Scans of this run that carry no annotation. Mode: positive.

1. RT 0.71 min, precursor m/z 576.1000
m/z | int
--- | ---
161.9614 | 0.12
173.9613 | 0.08
185.9619 | 0.20
187.9781 | 0.08
192.1541 | 0.07
197.9611 | 0.09
199.9761 | 0.09
215.9722 | 0.21
227.9723 | 0.25
233.9827 | 0.26
239.9713 | 0.14
269.9825 | 0.11
275.9932 | 1.00
294.0043 | 0.45
303.9877 | 0.15
306.0033 | 0.30
321.9989 | 0.17
324.0156 | 0.12

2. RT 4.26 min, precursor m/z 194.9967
m/z | int
--- | ---
58.9954 | 0.03
67.0546 | 0.02
69.0703 | 0.06
81.0702 | 0.04
93.0699 | 0.02
97.0648 | 0.03
99.0264 | 0.14
101.0420 | 0.13
111.0263 | 0.04
112.0342 | 0.18
112.9669 | 0.05
113.0420 | 0.39
114.0499 | 0.24
115.0578 | 0.02
130.0448 | 0.11
133.0140 | 0.04
145.0142 | 1.00
194.9968 | 0.16

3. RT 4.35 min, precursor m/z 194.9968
m/z | int
--- | ---
58.9955 | 0.02
69.0704 | 0.06
81.0701 | 0.02
93.0698 | 0.02
97.0648 | 0.02
99.0264 | 0.16
101.0421 | 0.11
111.0266 | 0.05
112.0342 | 0.16
112.9669 | 0.05
113.0420 | 0.41
114.0499 | 0.23
115.0212 | 0.02
115.0577 | 0.03
130.0449 | 0.09
133.0141 | 0.03
145.0141 | 1.00
194.9968 | 0.16

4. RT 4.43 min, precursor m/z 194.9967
m/z | int
--- | ---
58.9955 | 0.03
69.0702 | 0.05
97.0650 | 0.02
99.0264 | 0.15
101.0421 | 0.12
111.0264 | 0.03
112.0343 | 0.18
112.9670 | 0.02
113.0421 | 0.41
114.0499 | 0.24
115.0576 | 0.02
130.0448 | 0.09
133.0142 | 0.03
145.0142 | 1.00
194.9968 | 0.16

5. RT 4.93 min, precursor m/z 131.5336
m/z | int
--- | ---
72.9375 | 0.03
78.9992 | 0.04
87.0041 | 0.07
88.0044 | 1.00
97.0097 | 0.45
99.0130 | 0.02
113.0420 | 0.03
113.9638 | 0.08
115.9642 | 0.30
116.9724 | 0.04

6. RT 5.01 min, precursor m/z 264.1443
m/z | int
--- | ---
86.0061 | 0.35
102.0914 | 0.06
120.0237 | 0.05
128.0165 | 0.62
132.0117 | 0.22
156.0116 | 0.18
157.8911 | 0.05
174.0222 | 1.00
199.8357 | 0.05

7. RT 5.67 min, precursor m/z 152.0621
m/z | int
--- | ---
78.9991 | 0.08
88.0044 | 1.00
97.0097 | 0.42
100.0145 | 0.07
111.0204 | 0.10
115.9642 | 0.28
116.9720 | 0.03
133.9747 | 0.18
138.9803 | 0.11
152.0621 | 0.37

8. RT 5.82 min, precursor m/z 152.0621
m/z | int
--- | ---
69.9940 | 0.02
78.9991 | 0.10
88.0044 | 1.00
97.0097 | 0.44
100.0143 | 0.08
111.0203 | 0.17
115.9642 | 0.32
116.9718 | 0.03
129.0204 | 0.02
133.9749 | 0.17
138.9803 | 0.12
152.0621 | 0.62

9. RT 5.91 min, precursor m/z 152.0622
m/z | int
--- | ---
78.9991 | 0.09
79.0182 | 0.02
88.0044 | 1.00
97.0097 | 0.41
100.0144 | 0.08
111.0204 | 0.18
115.9642 | 0.24
116.9719 | 0.03
129.0207 | 0.02
133.9748 | 0.16
138.9803 | 0.10
152.0623 | 0.70

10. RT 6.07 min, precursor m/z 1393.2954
m/z | int
--- | ---
303.0504 | 1.00
304.0536 | 0.17
465.1035 | 0.14
466.1073 | 0.04

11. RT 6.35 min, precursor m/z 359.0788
m/z | int
--- | ---
137.0236 | 0.05
145.0323 | 0.03
153.0192 | 0.05
162.0585 | 0.07
163.0622 | 0.07
177.0552 | 0.05
256.2271 | 0.10
257.0467 | 0.03
267.0653 | 0.03
285.0760 | 0.08
296.1241 | 0.03
298.0475 | 0.78
299.0561 | 0.11
313.0709 | 0.16
314.1403 | 0.06
326.0430 | 0.06
341.0663 | 1.00
359.0767 | 0.32

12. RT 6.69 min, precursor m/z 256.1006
m/z | int
--- | ---
120.0809 | 0.23
138.0916 | 0.07
166.0865 | 1.00
167.0857 | 0.15

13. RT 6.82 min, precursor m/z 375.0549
m/z | int
--- | ---
70.9192 | 0.05
152.0528 | 0.19
190.0948 | 0.06
213.0374 | 0.20
214.0796 | 0.06
229.0319 | 0.59
269.0639 | 0.15
300.0735 | 0.11
375.0551 | 1.00

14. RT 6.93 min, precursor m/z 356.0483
m/z | int
--- | ---
58.0658 | 0.09
58.9955 | 0.04
69.0703 | 1.00
73.0110 | 0.16
74.0965 | 0.03
99.0262 | 0.04
101.0420 | 0.14
104.9830 | 0.02
106.9984 | 0.13
116.0529 | 0.04
122.0271 | 0.05
129.0370 | 0.43
145.0319 | 0.25
161.0090 | 0.22
162.0586 | 0.47
194.0294 | 0.02
235.0282 | 0.31
356.0468 | 0.02

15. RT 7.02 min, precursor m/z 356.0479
m/z | int
--- | ---
58.0657 | 0.09
58.9956 | 0.05
69.0703 | 1.00
73.0110 | 0.17
74.0968 | 0.02
99.0264 | 0.02
101.0421 | 0.14
106.9985 | 0.15
116.0530 | 0.04
122.0273 | 0.03
129.0369 | 0.50
145.0319 | 0.23
161.0092 | 0.26
162.0585 | 0.51
235.0282 | 0.27
356.0489 | 0.02

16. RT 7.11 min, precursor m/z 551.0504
m/z | int
--- | ---
99.0263 | 0.12
142.9988 | 0.09
153.0183 | 1.00
231.0475 | 0.14
259.0427 | 0.44
260.0506 | 0.53
263.0192 | 0.21
289.0003 | 0.09
291.0151 | 0.11
301.0354 | 0.14
302.0429 | 0.10
307.0113 | 0.17
317.0125 | 0.18
368.0369 | 0.10
369.0432 | 0.09
395.0606 | 0.11
411.0559 | 0.22
508.1899 | 0.08

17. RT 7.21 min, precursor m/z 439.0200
m/z | int
--- | ---
203.0822 | 0.05
342.9567 | 0.05
344.9698 | 0.09
356.9704 | 0.06
362.9805 | 0.03
374.9803 | 1.00
388.9594 | 0.23
392.9905 | 0.29
397.9961 | 0.80
416.0068 | 0.07
439.0236 | 0.03

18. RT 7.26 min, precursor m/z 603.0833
m/z | int
--- | ---
91.8875 | 0.05
137.0234 | 0.05
153.0184 | 0.59
273.0398 | 0.20
301.0357 | 0.03
303.0502 | 1.00
303.0862 | 0.03
313.0362 | 0.02
347.0409 | 0.02
423.0691 | 0.10
451.0645 | 0.14
479.1629 | 0.02
568.1349 | 0.02

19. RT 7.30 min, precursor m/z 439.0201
m/z | int
--- | ---
52.9922 | 0.03
168.1906 | 0.03
344.9697 | 0.09
346.7010 | 0.04
374.9803 | 1.00
388.9602 | 0.22
392.9901 | 0.37
397.9964 | 0.85
416.0050 | 0.12
439.0201 | 0.04

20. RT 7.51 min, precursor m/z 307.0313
m/z | int
--- | ---
69.0703 | 0.08
79.0544 | 0.02
101.0421 | 0.05
111.0264 | 0.06
112.0343 | 0.25
113.0421 | 1.00
114.0501 | 0.02
129.0370 | 0.06
130.0448 | 0.06
142.9986 | 0.04
145.0142 | 0.12
161.0091 | 0.02
163.0248 | 0.19
194.9969 | 0.63
307.0316 | 0.05

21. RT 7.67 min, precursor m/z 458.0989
m/z | int
--- | ---
74.0968 | 0.15
111.0265 | 0.07
112.0344 | 0.07
113.0421 | 0.28
128.0291 | 0.30
129.0371 | 0.05
130.9984 | 0.05
142.9991 | 0.03
145.0139 | 0.04
158.9935 | 0.13
174.9703 | 0.04
175.9782 | 0.06
192.9812 | 1.00
267.0686 | 0.04
282.9945 | 0.12
285.0783 | 0.08
305.0159 | 0.09
349.1459 | 0.06

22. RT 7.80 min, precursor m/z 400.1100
m/z | int
--- | ---
73.0653 | 0.03
74.0968 | 0.08
111.0265 | 1.00
112.0341 | 0.03
113.0422 | 0.03
127.0212 | 0.03
128.0290 | 0.08
129.0373 | 0.05
130.9986 | 0.04
142.9985 | 0.07
144.0062 | 0.08
145.0141 | 0.04
158.9935 | 0.03
174.9707 | 0.69
192.9812 | 0.29
264.9849 | 0.03
282.9951 | 0.05
323.0265 | 0.10

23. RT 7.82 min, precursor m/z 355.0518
m/z | int
--- | ---
73.0654 | 0.06
99.0264 | 0.02
111.0264 | 1.00
112.0346 | 0.04
127.0218 | 0.03
128.0293 | 0.08
129.0373 | 0.04
130.9984 | 0.03
142.9988 | 0.09
144.0068 | 0.10
145.0142 | 0.03
158.9940 | 0.04
174.9707 | 0.42
192.9812 | 0.20
308.9012 | 0.03

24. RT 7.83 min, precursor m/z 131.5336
m/z | int
--- | ---
78.9991 | 0.05
87.0041 | 0.05
88.0044 | 1.00
97.0097 | 0.46
111.0202 | 0.05
113.9637 | 0.06
115.9642 | 0.30
116.9722 | 0.04

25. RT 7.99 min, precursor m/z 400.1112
m/z | int
--- | ---
74.0968 | 0.30
99.0266 | 0.04
101.0419 | 0.04
111.0264 | 1.00
112.0343 | 0.08
113.0421 | 0.15
114.0456 | 0.05
128.0289 | 0.14
130.9985 | 0.06
142.9983 | 0.06
144.0065 | 0.07
145.0139 | 0.06
158.9935 | 0.05
174.9706 | 0.66
175.9783 | 0.06
192.9812 | 0.64
282.9950 | 0.33
323.0245 | 0.08

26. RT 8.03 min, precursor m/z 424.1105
m/z | int
--- | ---
69.0703 | 0.18
91.8873 | 0.02
99.0264 | 0.04
113.0416 | 0.02
127.0214 | 0.08
142.9986 | 0.32
144.0062 | 0.05
145.0146 | 0.06
161.0092 | 1.00
162.0598 | 0.02
251.0233 | 0.05
289.0389 | 0.22
299.8710 | 0.02
379.0529 | 0.04

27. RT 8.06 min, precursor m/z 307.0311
m/z | int
--- | ---
69.0704 | 0.02
79.0545 | 0.02
99.0262 | 0.03
101.0421 | 0.05
111.0264 | 0.06
112.0343 | 0.28
113.0421 | 1.00
114.0499 | 0.05
129.0372 | 0.06
130.0448 | 0.06
142.9986 | 0.04
144.0064 | 0.02
145.0142 | 0.13
194.9969 | 0.56
307.0303 | 0.03

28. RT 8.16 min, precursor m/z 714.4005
m/z | int
--- | ---
227.0368 | 0.03
229.0526 | 0.03
245.0474 | 0.21
257.0827 | 0.05
266.0594 | 0.12
267.0681 | 1.00
271.0629 | 0.07
284.0704 | 0.10
285.0788 | 0.22
332.1429 | 0.06
348.1391 | 0.08
349.1465 | 0.32
350.1543 | 0.04
366.1474 | 0.07
367.1568 | 0.30
384.1669 | 0.04
385.1670 | 0.36
438.1702 | 0.03

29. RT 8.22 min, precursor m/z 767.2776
m/z | int
--- | ---
111.9955 | 0.05
153.0345 | 0.11
185.0067 | 0.19
216.9790 | 1.00
259.0260 | 0.31
306.9928 | 0.20
347.0246 | 0.41
348.0322 | 0.08
353.2296 | 0.12
369.4072 | 0.04
437.0384 | 0.45
513.2988 | 0.03

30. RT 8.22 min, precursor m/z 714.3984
m/z | int
--- | ---
55.9349 | 0.07
227.0366 | 0.12
244.0414 | 0.07
245.0473 | 0.59
266.0615 | 0.16
267.0420 | 0.09
267.0683 | 1.00
271.0259 | 0.05
275.0594 | 0.06
284.0711 | 0.12
285.0783 | 0.24
332.1438 | 0.12
349.1481 | 0.40
366.1497 | 0.14
367.1572 | 0.45
384.1660 | 0.08
385.1676 | 0.69
438.1722 | 0.06

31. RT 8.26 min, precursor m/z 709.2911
m/z | int
--- | ---
91.8897 | 0.07
111.9953 | 0.10
113.0421 | 0.07
129.0369 | 0.07
131.0529 | 0.08
153.0343 | 0.14
185.0065 | 0.34
194.9973 | 0.06
201.0390 | 0.12
216.9787 | 0.52
217.9876 | 0.15
289.0367 | 0.17
306.1148 | 0.07
306.9930 | 0.56
353.2312 | 1.00
379.0502 | 0.58
467.0535 | 0.06
528.9089 | 0.06

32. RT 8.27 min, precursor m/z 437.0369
m/z | int
--- | ---
70.9287 | 0.07
91.8865 | 0.10
91.8915 | 0.07
97.8635 | 0.07
111.9956 | 0.08
144.0112 | 0.07
148.9370 | 0.06
153.0343 | 0.20
157.0871 | 0.06
185.0061 | 0.32
216.9787 | 1.00
259.0254 | 0.52
262.8657 | 0.07
279.2478 | 0.06
306.9918 | 0.47
347.0234 | 0.31
348.0304 | 0.12
437.0392 | 0.17

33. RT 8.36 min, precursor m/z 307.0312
m/z | int
--- | ---
57.0340 | 0.05
69.0704 | 0.04
79.0545 | 0.03
101.0420 | 0.04
111.0265 | 0.05
112.0343 | 0.25
113.0421 | 1.00
129.0371 | 0.05
130.0450 | 0.06
142.9984 | 0.03
145.0142 | 0.13
163.0248 | 0.10
194.9968 | 0.68
289.1792 | 0.03
307.0313 | 0.13

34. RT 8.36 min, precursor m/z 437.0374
m/z | int
--- | ---
68.9092 | 0.02
78.0297 | 0.02
111.9955 | 0.03
152.9365 | 0.02
153.0345 | 0.14
170.9852 | 0.02
185.0066 | 0.17
216.9789 | 1.00
217.9855 | 0.02
258.0032 | 0.03
259.0261 | 0.23
279.8750 | 0.03
306.9930 | 0.14
347.0246 | 0.34
348.0302 | 0.03
437.0391 | 0.08

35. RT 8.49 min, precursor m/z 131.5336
m/z | int
--- | ---
78.9991 | 0.05
87.0042 | 0.04
88.0044 | 1.00
97.0097 | 0.43
106.0150 | 0.02
111.0204 | 0.05
113.9640 | 0.05
115.9642 | 0.31
116.9722 | 0.04

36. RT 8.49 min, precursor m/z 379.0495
m/z | int
--- | ---
58.0247 | 0.05
79.8829 | 0.08
90.1271 | 0.06
111.9956 | 0.24
113.0425 | 0.09
153.0347 | 0.15
161.0085 | 0.07
185.0068 | 0.93
192.9814 | 0.13
201.0377 | 0.27
216.9788 | 1.00
217.9874 | 0.13
289.0372 | 0.19
290.0447 | 0.19
306.9933 | 0.56
379.0499 | 0.30

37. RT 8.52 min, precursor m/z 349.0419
m/z | int
--- | ---
57.0342 | 0.07
58.9366 | 0.05
66.9951 | 0.05
91.8895 | 0.06
111.9955 | 0.50
185.0068 | 1.00
187.0039 | 0.07
218.9954 | 0.10
259.0044 | 0.14
259.0278 | 0.54
260.0346 | 0.17
305.1652 | 0.06
349.0407 | 0.32

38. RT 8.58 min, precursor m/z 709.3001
m/z | int
--- | ---
91.8888 | 0.07
111.9953 | 0.05
153.0347 | 0.06
185.0074 | 0.09
216.9789 | 1.00
267.0342 | 0.04
273.0056 | 0.13
275.8907 | 0.04
289.0365 | 0.36
306.9935 | 0.23
353.2301 | 0.58
379.0506 | 0.43
414.8946 | 0.05

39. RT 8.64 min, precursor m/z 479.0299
m/z | int
--- | ---
67.0330 | 0.02
79.0545 | 0.03
111.0264 | 0.06
112.0342 | 0.18
113.0421 | 1.00
145.0142 | 0.74
167.0221 | 0.03
214.9825 | 0.06
235.7433 | 0.03
277.0189 | 0.04
294.9482 | 0.03
302.0425 | 0.22
305.0117 | 0.34
316.3626 | 0.03
317.0661 | 0.03
366.9947 | 0.43

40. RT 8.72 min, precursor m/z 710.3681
m/z | int
--- | ---
108.0784 | 0.04
163.8698 | 0.04
227.0369 | 0.06
236.0496 | 0.12
239.0886 | 0.04
244.0379 | 0.06
245.0470 | 0.49
262.0498 | 0.06
265.0528 | 0.07
282.0554 | 1.00
283.0637 | 0.25
293.2113 | 0.04
301.0734 | 0.06
323.0807 | 0.05
366.1468 | 0.06
382.1443 | 0.13
383.1514 | 0.08
589.1052 | 0.04

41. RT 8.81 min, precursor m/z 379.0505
m/z | int
--- | ---
90.0214 | 0.05
109.1283 | 0.05
111.9952 | 0.13
120.0365 | 0.05
128.0291 | 0.12
129.0370 | 0.07
153.0346 | 0.11
185.0068 | 0.50
192.9811 | 0.25
201.0379 | 0.21
216.9788 | 1.00
289.0355 | 0.32
290.0436 | 0.15
297.0054 | 0.05
306.9934 | 0.40
379.0496 | 0.22

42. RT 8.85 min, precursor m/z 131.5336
m/z | int
--- | ---
78.9990 | 0.04
79.0182 | 0.02
87.0042 | 0.03
88.0044 | 1.00
97.0097 | 0.39
106.0149 | 0.02
111.0203 | 0.06
113.9637 | 0.03
115.9642 | 0.30
116.9722 | 0.04

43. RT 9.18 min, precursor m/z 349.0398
m/z | int
--- | ---
52.0767 | 0.04
64.0359 | 0.04
111.9956 | 0.37
113.0426 | 0.07
139.0923 | 0.05
185.0067 | 1.00
259.0262 | 0.33
260.0343 | 0.26
339.1702 | 0.05
349.0402 | 0.33

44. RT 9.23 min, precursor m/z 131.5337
m/z | int
--- | ---
78.9991 | 0.04
87.0041 | 0.03
88.0044 | 1.00
97.0097 | 0.42
111.0203 | 0.06
113.9636 | 0.04
115.9642 | 0.30
116.9721 | 0.04

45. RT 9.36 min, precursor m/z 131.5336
m/z | int
--- | ---
78.9991 | 0.05
87.0042 | 0.03
88.0044 | 1.00
97.0097 | 0.40
111.0204 | 0.06
113.9637 | 0.03
115.9642 | 0.29
116.9723 | 0.04

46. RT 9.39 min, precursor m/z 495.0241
m/z | int
--- | ---
58.9955 | 0.14
69.0703 | 1.00
101.0422 | 0.17
133.0144 | 0.04
161.0098 | 0.07
184.9734 | 0.02
214.9826 | 0.02
302.0427 | 0.15
305.0118 | 0.21
317.0105 | 0.02
347.9230 | 0.02
366.9945 | 0.22
495.0269 | 0.02

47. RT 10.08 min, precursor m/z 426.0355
m/z | int
--- | ---
69.0703 | 0.03
113.0422 | 0.03
152.0531 | 0.19
156.0121 | 0.04
157.0196 | 0.16
166.0324 | 0.04
180.0478 | 0.04
181.0556 | 0.08
184.0428 | 0.04
197.0501 | 0.03
198.0586 | 0.46
199.0664 | 1.00
212.0191 | 0.02
230.0312 | 0.07
231.0385 | 0.03
263.0106 | 0.68
336.0219 | 0.71

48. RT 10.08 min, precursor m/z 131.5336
m/z | int
--- | ---
78.9991 | 0.04
87.0042 | 0.03
88.0044 | 1.00
97.0096 | 0.37
111.0203 | 0.05
115.9642 | 0.28
116.9721 | 0.04

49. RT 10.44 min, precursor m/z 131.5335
m/z | int
--- | ---
78.9991 | 0.05
88.0044 | 1.00
97.0096 | 0.33
111.0203 | 0.07
115.9642 | 0.31
116.9720 | 0.04

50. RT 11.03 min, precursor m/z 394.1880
m/z | int
--- | ---
131.0008 | 0.05
151.0054 | 0.07
153.0206 | 0.06
167.0367 | 0.05
169.0161 | 0.08
170.9946 | 0.06
174.9902 | 0.09
179.0371 | 0.06
183.0316 | 0.07
185.0110 | 0.07
189.0055 | 0.15
191.0359 | 0.06
193.0533 | 0.05
211.0261 | 0.07
223.0258 | 0.05
251.0573 | 0.09
335.1519 | 1.00
353.2325 | 0.05

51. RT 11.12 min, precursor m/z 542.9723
m/z | int
--- | ---
74.0969 | 0.05
75.0267 | 0.19
90.0779 | 0.03
100.1127 | 0.04
104.9830 | 0.03
113.0423 | 0.03
145.1702 | 0.04
153.0191 | 0.04
227.0996 | 0.03
300.0270 | 0.13
301.1205 | 0.02
305.0110 | 0.13
344.0371 | 0.03
345.0061 | 0.21
371.0249 | 0.09
372.0305 | 1.00
373.0381 | 0.27
402.9945 | 0.97

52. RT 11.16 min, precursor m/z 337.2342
m/z | int
--- | ---
69.0701 | 0.02
91.8880 | 0.03
119.0854 | 0.03
123.0421 | 0.03
123.1079 | 0.02
125.0210 | 0.25
133.0649 | 0.21
159.1171 | 0.10
187.1113 | 0.05
193.1203 | 0.06
207.1363 | 0.05
223.1310 | 0.09
226.9135 | 0.03
237.1469 | 0.03
249.1826 | 1.00
263.1987 | 0.05
319.2253 | 0.06
337.2333 | 0.30

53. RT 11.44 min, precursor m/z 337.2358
m/z | int
--- | ---
89.0597 | 0.04
123.0417 | 0.20
125.0209 | 0.21
137.0574 | 0.09
142.0449 | 0.07
193.9126 | 0.03
249.1826 | 1.00
325.0636 | 0.03
337.2349 | 0.58

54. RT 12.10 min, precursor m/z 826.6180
m/z | int
--- | ---
81.0188 | 0.87
94.0266 | 0.28
136.0738 | 0.11
159.2093 | 0.07
164.1053 | 0.10
178.1204 | 0.12
192.1357 | 0.09
206.1516 | 0.14
220.1675 | 0.14
221.1749 | 0.65
223.9362 | 0.07
236.1617 | 0.26
248.1592 | 0.08
250.1779 | 1.00
266.1741 | 0.29
291.8778 | 0.07
441.2999 | 0.39
668.3189 | 0.09

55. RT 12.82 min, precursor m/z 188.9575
m/z | int
--- | ---
106.9046 | 1.00
147.9312 | 0.79
165.9418 | 0.10
188.9578 | 0.03

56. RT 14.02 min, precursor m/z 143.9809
m/z | int
--- | ---
59.0609 | 0.12
61.9283 | 0.13
79.0179 | 0.02
98.0598 | 0.03
102.9541 | 0.18
119.9676 | 0.03
120.9650 | 1.00
143.9810 | 0.13

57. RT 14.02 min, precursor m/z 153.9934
m/z | int
--- | ---
71.9406 | 0.05
80.9955 | 0.07
89.0021 | 0.34
90.0008 | 0.70
92.0060 | 0.10
98.0074 | 0.10
99.0061 | 0.21
101.0112 | 1.00
110.0165 | 0.09
112.0180 | 0.13
112.9668 | 0.07
113.0167 | 0.35
117.9596 | 0.14
118.9598 | 0.05
119.9572 | 0.20
135.9702 | 0.07
137.9677 | 0.12
142.9732 | 0.08

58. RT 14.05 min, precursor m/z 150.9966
m/z | int
--- | ---
68.9354 | 0.02
68.9431 | 0.05
77.9990 | 0.21
82.0140 | 0.04
87.0041 | 1.00
89.0084 | 0.15
96.0093 | 0.06
98.0137 | 0.56
99.0139 | 0.02
100.0244 | 0.09
105.0033 | 0.03
110.0087 | 0.06
110.0201 | 0.14
112.9669 | 0.35
113.9638 | 0.63
128.0194 | 0.22
130.9774 | 0.05
131.9743 | 0.15

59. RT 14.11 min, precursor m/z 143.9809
m/z | int
--- | ---
56.9653 | 0.13
61.0078 | 0.03
61.9282 | 0.04
70.0130 | 0.39
71.0109 | 0.03
79.0181 | 1.00
80.0161 | 0.08
82.0229 | 0.03
88.0233 | 0.32
89.0213 | 0.03
91.0279 | 0.14
100.0336 | 0.04
102.9545 | 0.07
120.9650 | 0.34
143.9813 | 0.03

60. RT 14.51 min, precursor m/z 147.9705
m/z | int
--- | ---
78.9973 | 0.29
97.0077 | 1.00
113.9636 | 0.11
120.0241 | 0.33
122.9703 | 0.06
123.9643 | 0.15
124.9678 | 0.15
130.0083 | 0.85

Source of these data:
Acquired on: Q Exactive
Material: Onions
Extract: methanol-water 4:1
Method: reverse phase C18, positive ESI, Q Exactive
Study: Burger ingredients common human diet
